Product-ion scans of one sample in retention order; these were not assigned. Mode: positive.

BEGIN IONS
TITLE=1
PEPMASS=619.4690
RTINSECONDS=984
123.0798 905
123.9447 999
186.1363 781
239.1481 781
240.1546 656
240.1832 781
246.2311 687
343.1269 656
451.3004 937
539.3252 843
END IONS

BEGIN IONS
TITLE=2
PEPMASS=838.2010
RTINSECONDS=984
213.0088 74
223.0838 60
297.0524 77
331.2025 121
357.0741 132
373.1195 80
416.0372 137
536.9463 96
799.0486 107
838.1954 999
END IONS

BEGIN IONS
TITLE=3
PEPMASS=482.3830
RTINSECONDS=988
133.0911 60
140.9632 72
195.1193 95
228.2249 100
245.0893 137
284.8216 65
441.2950 999
442.2977 116
442.3140 226
443.3218 80
END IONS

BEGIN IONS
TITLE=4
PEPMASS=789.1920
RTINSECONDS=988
132.9932 171
169.1926 58
277.9226 119
284.7318 58
383.0724 58
498.9743 64
685.9630 61
769.2624 81
784.5941 101
789.1981 999
END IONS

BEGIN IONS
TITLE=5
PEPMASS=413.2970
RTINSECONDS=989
107.9617 764
107.9706 999
133.0805 529
243.9483 794
287.1597 529
301.2865 617
302.9968 941
413.2938 581
END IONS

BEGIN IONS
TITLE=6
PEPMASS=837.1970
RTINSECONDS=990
302.1490 30
379.9165 34
413.9145 48
430.9099 26
600.7018 27
685.8409 25
707.4555 28
773.9810 67
795.7175 46
837.2015 999
END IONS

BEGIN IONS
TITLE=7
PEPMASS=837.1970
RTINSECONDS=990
281.0583 35
331.9309 31
352.9128 33
356.0821 53
358.0854 43
362.9334 44
508.1094 46
666.4309 69
815.5964 34
837.1937 999
END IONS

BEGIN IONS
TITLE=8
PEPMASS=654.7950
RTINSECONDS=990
231.8928 756
339.0343 999
367.0855 486
427.2528 486
498.9381 567
636.6201 783
639.0596 648
650.9501 540
END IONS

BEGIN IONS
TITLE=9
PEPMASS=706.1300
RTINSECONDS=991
299.0525 151
373.1083 79
502.9718 90
608.3931 126
647.2126 90
650.3339 119
665.5358 101
684.8343 93
685.4374 90
706.1345 999
END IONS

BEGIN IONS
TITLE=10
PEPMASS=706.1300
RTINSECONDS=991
226.9520 387
282.9958 322
297.9552 757
440.1688 290
534.4176 999
673.2856 387
685.2019 387
689.1234 403
END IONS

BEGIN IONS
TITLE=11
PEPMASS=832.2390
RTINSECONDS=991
221.0823 100
281.0546 650
355.0692 999
355.0855 484
356.0652 194
356.0815 222
369.1331 113
503.1116 103
692.8408 117
800.5341 141
END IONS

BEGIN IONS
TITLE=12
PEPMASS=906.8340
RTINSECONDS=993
226.9527 135
242.9238 147
430.9104 498
498.9013 999
523.9078 133
566.8820 174
566.8982 504
634.8830 400
702.8651 349
702.8863 165
END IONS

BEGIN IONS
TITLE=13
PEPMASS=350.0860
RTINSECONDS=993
115.8778 67
210.0072 122
211.0007 148
212.8542 173
220.8862 183
222.8474 67
227.0436 112
227.9743 71
268.0648 999
297.3342 164
END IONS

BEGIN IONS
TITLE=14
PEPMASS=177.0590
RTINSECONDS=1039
55.9327 86
71.9276 86
72.9381 999
73.9402 92
89.9394 295
90.9373 46
97.9676 47
113.9641 128
116.9235 46
133.0102 54
END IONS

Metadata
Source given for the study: cover crops
Preparation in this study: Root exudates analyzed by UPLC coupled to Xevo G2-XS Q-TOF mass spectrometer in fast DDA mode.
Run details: material: root exudate
Title: CoverCrop RootExudates LCMS/MS DDA
Keywords: cover crops
Accession: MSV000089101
